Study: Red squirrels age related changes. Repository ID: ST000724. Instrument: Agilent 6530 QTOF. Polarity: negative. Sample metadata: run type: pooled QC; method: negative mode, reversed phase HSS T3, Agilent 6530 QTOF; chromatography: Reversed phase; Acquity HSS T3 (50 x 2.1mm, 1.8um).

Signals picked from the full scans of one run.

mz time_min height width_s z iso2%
149.994 23.89 1.8e3 3 - -
771.561 23.89 1.7e3 8 - -
487.305 23.89 1.5e3 19 - -
446.377 23.90 5.5e3 4 1 -
134.889 23.90 4.9e3 4 - -
132.869 23.90 2.5e3 46 - -
159.946 23.90 2.0e3 24 - -
153.868 23.90 1.9e3 7 - -
115.955 23.90 1.4e3 10 - -
163.897 23.91 8.8e3 5 - -
134.894 23.91 3.7e3 6 - -
128.949 23.91 3.0e3 6 - -
132.940 23.91 2.8e3 6 - -
606.486 23.91 1.9e3 3 - -
866.518 23.91 1.7e3 7 - -
616.516 23.91 1.4e3 4 - -
576.470 23.91 1.3e3 4 1 56
215.032 23.91 1.3e3 5 - -
248.961 23.91 6.1e3 8 - -
160.842 23.91 3.6e3 4 1 91
165.895 23.91 3.2e3 5 - -
98.940 23.91 2.7e3 5 - -
207.836 23.91 2.5e3 4 - -
201.889 23.91 2.0e3 5 - -
316.942 23.91 1.9e3 3 - -
294.182 23.91 1.8e3 4 - -
449.365 23.91 1.8e3 3 1 -
579.441 23.91 1.6e3 5 1 -
155.866 23.91 1.5e3 7 - -
164.836 23.91 1.3e3 4 - -
384.933 23.91 1.3e3 6 - -
129.936 23.92 7.3e3 13 - -
119.908 23.92 6.5e3 6 1 34
134.865 23.92 2.8e3 15 - -
205.839 23.92 2.6e3 5 - -
170.871 23.92 2.4e3 5 - -
242.943 23.92 2.1e3 42 - -
102.942 23.92 2.1e3 12 - -
172.868 23.92 2.0e3 5 - -
131.046 23.92 2.0e3 6 - -
386.236 23.92 1.5e3 5 - -
203.886 23.92 1.4e3 5 - -
477.307 23.92 1.3e3 5 - -
180.972 23.93 2.4e3 13 - -
110.977 23.93 2.2e3 5 - -
351.188 23.93 2.2e3 4 - -
984.519 23.93 1.8e3 4 1 -
180.900 23.93 1.6e3 4 - -
916.533 23.94 4.9e3 3 1 14
838.516 23.94 4.2e3 4 1 46
842.521 23.94 3.5e3 3 1 -
179.056 23.94 1.6e3 5 - -
906.507 23.94 1.4e3 4 1 45
565.369 23.95 4.6e3 3 1 49
735.540 23.95 2.9e3 3 - -
764.512 23.95 2.3e3 3 1 49
760.499 23.95 1.7e3 3 1 -
520.910 23.95 1.6e3 5 - -
173.925 23.96 9.3e3 8 - -
362.946 23.96 5.8e3 23 1 15
203.972 23.96 4.0e3 9 1 -
348.949 23.96 3.0e3 24 1 -
376.927 23.96 1.9e3 24 1 -
247.965 23.96 1.8e3 3 - -
171.944 23.96 1.5e3 10 - -
219.953 23.96 1.4e3 20 - -
187.941 23.96 1.3e3 9 - -
173.958 23.96 7.5e3 9 - -
786.538 23.97 6.0e3 4 1 -
759.563 23.98 1.5e3 5 - -
960.520 23.99 6.8e3 7 1 -
951.496 23.99 1.3e3 6 - -
736.496 24.00 4.8e3 3 1 18
954.502 24.00 2.3e3 7 1 -
910.495 24.00 2.2e3 7 1 -
882.504 24.01 4.9e3 6 1 44
218.953 24.02 3.8e3 9 - -
950.491 24.02 2.4e3 6 - -
428.188 24.02 1.7e3 6 - -
383.353 24.03 1.7e3 3 - -
898.560 24.05 5.3e3 3 1 21
868.533 24.05 4.7e3 4 1 -
790.520 24.05 3.9e3 4 1 -
936.517 24.05 1.7e3 3 1 -
735.565 24.05 1.4e3 3 - -
802.550 24.06 4.6e3 4 1 -
873.511 24.06 1.7e3 7 - -
834.521 24.07 4.9e3 10 - -
580.494 24.07 2.9e3 4 1 -
681.530 24.07 1.4e3 8 - -
817.558 24.08 3.3e3 5 - -
459.348 24.08 2.7e3 4 - -
836.543 24.08 2.5e3 5 1 -
820.564 24.08 2.2e3 5 1 -
501.453 24.09 1.4e3 4 1 -
720.519 24.10 8.3e3 3 1 11
687.543 24.10 2.4e3 6 1 -
833.518 24.11 9.7e3 10 - -
883.539 24.11 5.3e3 6 1 -
653.583 24.11 3.8e3 3 1 -
786.511 24.11 3.6e3 7 1 -
877.530 24.11 2.7e3 6 1 -
507.274 24.11 2.3e3 16 - -
835.524 24.11 1.8e3 8 - -
805.527 24.12 4.1e3 7 1 45
942.545 24.12 2.9e3 3 1 -
643.555 24.12 1.7e3 3 1 53
945.510 24.12 1.3e3 7 - -
864.533 24.13 2.1e3 4 1 44
880.533 24.13 1.7e3 4 1 -
710.595 24.14 3.3e3 4 1 -
362.945 24.14 2.2e3 4 - -
746.574 24.14 1.7e3 4 - -
163.898 24.14 1.7e3 4 - -
590.492 24.15 4.2e3 3 1 48
986.535 24.15 3.3e3 3 1 21
908.521 24.15 2.3e3 4 1 -
145.927 24.15 1.4e3 17 - -
980.514 24.16 1.8e3 4 1 20
937.516 24.16 1.3e3 4 - -
788.975 24.16 8.5e3 23 1 -
856.533 24.16 1.4e3 3 - -
305.179 24.16 1.4e3 6 - -
491.360 24.17 7.6e3 8 1 20
595.379 24.17 2.2e3 5 1 46
778.520 24.17 1.7e3 3 - -
598.505 24.18 2.2e3 4 1 -
512.282 24.18 2.2e3 8 - -
568.495 24.19 4.5e3 4 1 13
559.471 24.19 1.7e3 5 1 -
487.259 24.20 8.6e3 4 1 44
982.748 24.20 3.3e3 8 1 24
700.492 24.20 2.1e3 3 - -
781.587 24.21 6.2e3 3 1 53
385.333 24.21 2.0e3 4 1 -
485.258 24.21 1.6e3 4 1 -
701.504 24.21 1.4e3 4 - -
701.643 24.21 1.3e3 2 - -
685.528 24.22 1.5e3 4 1 -
720.500 24.23 3.5e3 6 1 -
806.503 24.23 1.8e3 5 1 -
787.546 24.24 1.6e3 4 - -
807.502 24.24 1.4e3 4 - -
936.519 24.26 2.2e3 4 1 21
722.665 24.26 1.3e3 12 1 -
231.932 24.26 3.2e3 10 - -
858.513 24.26 2.2e3 5 1 44
841.555 24.26 1.9e3 4 1 -
144.923 24.27 7.1e3 11 - -
838.561 24.27 2.7e3 4 1 -
163.898 24.27 2.2e3 5 - -
119.908 24.27 1.7e3 6 - -
513.283 24.27 1.5e3 9 1 31
365.343 24.28 7.1e3 3 1 -
884.523 24.28 2.7e3 6 1 -
362.946 24.28 2.7e3 5 1 -
538.297 24.28 2.3e3 3 1 -
900.575 24.28 2.1e3 7 1 36
433.329 24.28 2.1e3 4 - -
844.536 24.28 2.0e3 3 1 -
203.973 24.28 1.8e3 10 - -
494.272 24.28 1.7e3 4 1 -
956.518 24.28 1.6e3 6 1 -
391.288 24.28 1.4e3 13 - -
962.534 24.29 3.4e3 5 1 21
159.947 24.29 1.9e3 10 - -
810.568 24.30 1.8e3 4 1 -
812.528 24.30 1.4e3 6 - -
814.561 24.31 5.8e3 7 1 -
661.529 24.31 1.3e3 5 1 -
741.537 24.32 2.1e3 5 1 -
477.304 24.33 2.6e3 19 1 -
134.866 24.33 2.3e3 13 - -
698.911 24.33 1.5e3 13 - -
732.499 24.34 3.0e3 4 1 -
102.940 24.34 1.4e3 5 - -
918.548 24.35 8.8e3 5 1 31
986.534 24.36 1.6e3 5 - -
944.562 24.36 1.6e3 4 1 -
866.549 24.36 1.6e3 5 1 77
704.524 24.37 2.0e3 5 1 26
838.550 24.37 1.4e3 3 1 -
912.504 24.38 1.9e3 6 1 30
720.496 24.38 1.6e3 5 - -
555.445 24.41 1.4e3 5 - -
708.498 24.41 6.0e3 4 1 -
886.446 24.42 1.4e3 4 1 -
773.541 24.46 2.2e3 3 - -
609.397 24.47 1.5e3 4 1 41
619.427 24.47 1.3e3 4 1 -
862.444 24.48 1.9e3 3 1 56
572.483 24.49 8.0e3 4 1 36
726.510 24.49 5.0e3 4 1 -
782.498 24.49 1.6e3 4 1 -
888.503 24.50 1.9e3 6 1 25
752.526 24.50 1.9e3 5 1 -
870.550 24.51 9.4e3 4 1 17
814.561 24.51 7.7e3 4 1 -
706.540 24.51 1.9e3 5 1 -
860.526 24.51 1.3e3 3 - -
836.580 24.51 4.2e3 4 1 18
439.416 24.51 1.9e3 4 1 -
982.991 24.52 8.3e3 2 - -
710.514 24.52 3.5e3 5 1 14
218.953 24.52 1.9e3 10 - -
920.564 24.53 8.1e3 4 1 18
864.575 24.53 1.5e3 4 - -
421.325 24.53 1.5e3 5 - -
353.342 24.54 4.6e3 4 1 -
147.927 24.54 1.3e3 12 - -
129.936 24.55 6.7e3 27 - -
790.555 24.55 4.9e3 4 - -
776.527 24.56 4.3e3 5 1 -
832.523 24.56 2.5e3 3 - -
812.583 24.56 1.3e3 5 1 -
912.462 24.56 1.7e3 3 1 -
752.637 24.56 1.3e3 5 - -
786.566 24.57 1.5e3 7 1 -
725.533 24.58 2.5e3 4 - -
819.553 24.60 8.5e3 10 - -
558.302 24.63 1.3e3 3 1 -
864.576 24.64 4.3e3 5 1 -
964.551 24.65 1.5e3 9 1 -
902.589 24.65 1.5e3 4 1 -
526.277 24.66 4.4e3 3 - -
473.400 24.66 4.2e3 3 1 -
598.498 24.66 3.2e3 4 1 48
914.520 24.66 1.9e3 6 - -
519.406 24.66 1.9e3 3 - -
808.519 24.67 7.5e3 4 1 -
421.227 24.67 7.4e3 7 - -
835.555 24.67 3.1e3 3 - -
98.939 24.67 3.0e3 6 - -
513.282 24.67 1.8e3 6 - -
894.450 24.67 1.8e3 3 1 -
340.204 24.67 1.6e3 8 - -
861.543 24.67 1.4e3 4 - -
377.272 24.67 1.4e3 6 - -
782.562 24.67 1.3e3 3 - -
507.363 24.67 1.3e3 3 - -
483.274 24.68 9.4e3 5 1 -
192.928 24.68 6.3e3 5 - -
843.573 24.68 6.1e3 6 - -
755.542 24.68 4.5e3 5 1 -
844.562 24.68 4.4e3 12 - -
145.925 24.68 4.2e3 6 - -
798.601 24.68 4.1e3 4 1 -
789.548 24.68 4.0e3 5 - -
283.264 24.68 3.9e3 4 1 -
714.511 24.68 3.8e3 4 - -
793.553 24.68 3.6e3 4 1 -
337.205 24.68 3.3e3 5 - -
148.930 24.68 3.1e3 4 - -
888.462 24.68 3.0e3 3 1 58
179.056 24.68 3.0e3 6 - -
920.566 24.68 2.8e3 5 1 -
194.924 24.68 2.6e3 5 - -
739.510 24.68 2.6e3 4 - -
800.557 24.68 2.5e3 4 1 -
806.560 24.68 2.2e3 6 - -
190.929 24.68 2.1e3 5 - -
293.178 24.68 2.1e3 5 - -
744.540 24.68 2.0e3 5 - -
715.541 24.68 2.0e3 4 - -
403.168 24.68 1.9e3 4 - -
507.273 24.68 1.8e3 6 - -
886.541 24.68 1.8e3 9 1 -
431.194 24.68 1.8e3 4 - -
850.567 24.68 1.6e3 5 - -
281.247 24.68 1.5e3 4 - -
705.547 24.68 1.5e3 6 1 -
533.297 24.68 1.4e3 6 - -
566.253 24.68 1.4e3 2 - -
805.604 24.68 1.3e3 8 - -
479.301 24.68 1.3e3 5 - -
486.277 24.69 7.9e3 4 1 -
820.547 24.69 7.8e3 11 1 22
146.925 24.69 7.6e3 5 - -
557.456 24.69 7.1e3 5 1 12
119.036 24.69 6.6e3 13 1 -
255.233 24.69 4.3e3 4 - -
857.525 24.69 4.2e3 5 1 -
102.935 24.69 4.2e3 5 - -
621.303 24.69 3.9e3 6 1 -
625.447 24.69 3.1e3 5 1 -
110.976 24.69 3.1e3 5 - -
447.253 24.69 2.8e3 5 1 -
323.220 24.69 2.5e3 5 - -
391.288 24.69 2.3e3 9 - -
362.237 24.69 1.9e3 5 - -
916.615 24.69 1.8e3 4 1 36
225.062 24.69 1.8e3 5 - -
705.390 24.69 1.8e3 4 1 54
530.274 24.69 1.7e3 6 - -
674.513 24.69 1.7e3 4 - -
279.232 24.69 1.5e3 5 - -
850.558 24.69 1.5e3 7 - -
180.900 24.69 1.3e3 6 - -
647.446 24.70 4.9e3 4 1 45
621.308 24.70 3.8e3 7 1 -
307.195 24.70 3.4e3 6 1 -
912.461 24.70 3.2e3 4 1 -
858.518 24.70 2.8e3 3 - -
351.251 24.70 2.4e3 5 - -
477.304 24.70 2.2e3 3 - -
509.289 24.70 1.8e3 6 - -
571.290 24.70 1.8e3 4 - -
142.928 24.70 1.7e3 6 - -
796.528 24.70 1.4e3 3 1 -
717.538 24.70 1.4e3 5 - -
495.318 24.70 1.4e3 6 - -
557.458 24.71 6.3e3 5 1 14
760.530 24.71 4.6e3 6 1 53
478.295 24.71 3.5e3 6 - -
859.536 24.71 3.2e3 5 - -
868.562 24.71 2.9e3 3 1 79
512.282 24.71 2.6e3 6 - -
136.896 24.71 2.0e3 8 - -
654.566 24.71 1.5e3 5 - -
480.311 24.71 1.3e3 4 - -
339.200 24.71 6.2e3 7 - -
870.447 24.71 6.2e3 4 1 54
562.297 24.71 4.0e3 6 1 -
128.950 24.71 3.2e3 7 - -
488.280 24.71 2.5e3 6 - -
504.251 24.71 2.4e3 6 1 42
860.550 24.71 2.0e3 4 - -
422.229 24.71 1.8e3 7 - -
771.542 24.71 1.6e3 5 - -
576.279 24.71 1.6e3 5 1 -
860.422 24.71 1.4e3 3 - -
516.280 24.72 6.7e3 6 1 19
134.893 24.72 4.0e3 7 - -
221.946 24.72 2.8e3 7 - -
134.865 24.72 2.7e3 25 - -
906.597 24.72 2.4e3 5 1 -
909.574 24.72 2.2e3 4 - -
118.925 24.72 1.7e3 10 - -
566.248 24.72 1.7e3 4 - -
552.269 24.72 1.6e3 4 1 41
591.462 24.72 1.6e3 3 - -
207.966 24.72 1.4e3 7 - -
794.546 24.72 1.3e3 4 - -
836.576 24.73 2.6e3 7 1 -
690.510 24.73 2.2e3 3 - -
658.559 24.73 1.8e3 3 - -
738.624 24.74 9.1e3 5 1 -
132.868 24.74 2.5e3 34 - -
786.566 24.74 2.4e3 4 1 -
846.554 24.75 4.2e3 5 1 -
618.522 24.75 1.8e3 4 1 45
851.623 24.75 1.5e3 4 - -
884.560 24.76 6.1e3 3 1 26
922.579 24.76 3.8e3 4 1 19
845.562 24.76 2.5e3 12 - -
159.949 24.76 1.8e3 5 - -
806.550 24.77 6.3e3 4 1 -
218.954 24.77 1.6e3 20 - -
171.945 24.77 1.4e3 5 - -
902.519 24.77 1.3e3 4 1 -
857.588 24.78 1.8e3 9 - -
914.523 24.80 1.9e3 7 - -
710.513 24.81 4.3e3 4 - -
821.549 24.81 3.1e3 5 1 -
819.553 24.81 8.2e3 3 - -
596.526 24.81 7.9e3 4 1 -
736.527 24.81 3.6e3 5 - -
102.939 24.81 1.4e3 5 - -
586.500 24.82 1.4e3 4 - -
832.580 24.82 1.3e3 5 - -
808.524 24.84 2.4e3 3 1 -
801.612 24.85 5.4e3 5 - -
802.598 24.85 3.7e3 3 - -
712.530 24.86 5.6e3 6 1 19
803.587 24.86 1.4e3 4 - -
857.567 24.86 1.3e3 4 - -
862.587 24.87 2.4e3 4 1 -
744.554 24.87 1.6e3 6 - -
788.582 24.88 6.8e3 6 1 -
515.289 24.91 5.8e3 4 1 43
890.521 24.91 2.8e3 7 1 28
467.291 24.91 2.1e3 4 - -
837.647 24.92 3.1e3 3 - -
470.287 24.92 1.6e3 4 1 -
468.290 24.92 1.3e3 4 1 -
824.580 24.93 2.2e3 4 1 61
862.544 24.93 1.9e3 3 1 -
934.534 24.93 1.3e3 5 1 -
540.314 24.94 5.8e3 3 1 14
940.547 24.94 2.5e3 5 1 -
798.549 24.94 2.0e3 8 1 -
802.566 24.94 1.5e3 6 - -
777.604 24.95 1.5e3 3 - -
827.619 24.96 1.3e3 5 - -
174.954 24.97 3.9e3 33 - -
159.946 24.97 1.6e3 13 - -
906.585 24.97 3.1e3 5 1 21
231.931 24.97 2.3e3 9 - -
203.972 24.97 1.4e3 8 - -
946.577 24.98 8.6e3 4 1 24
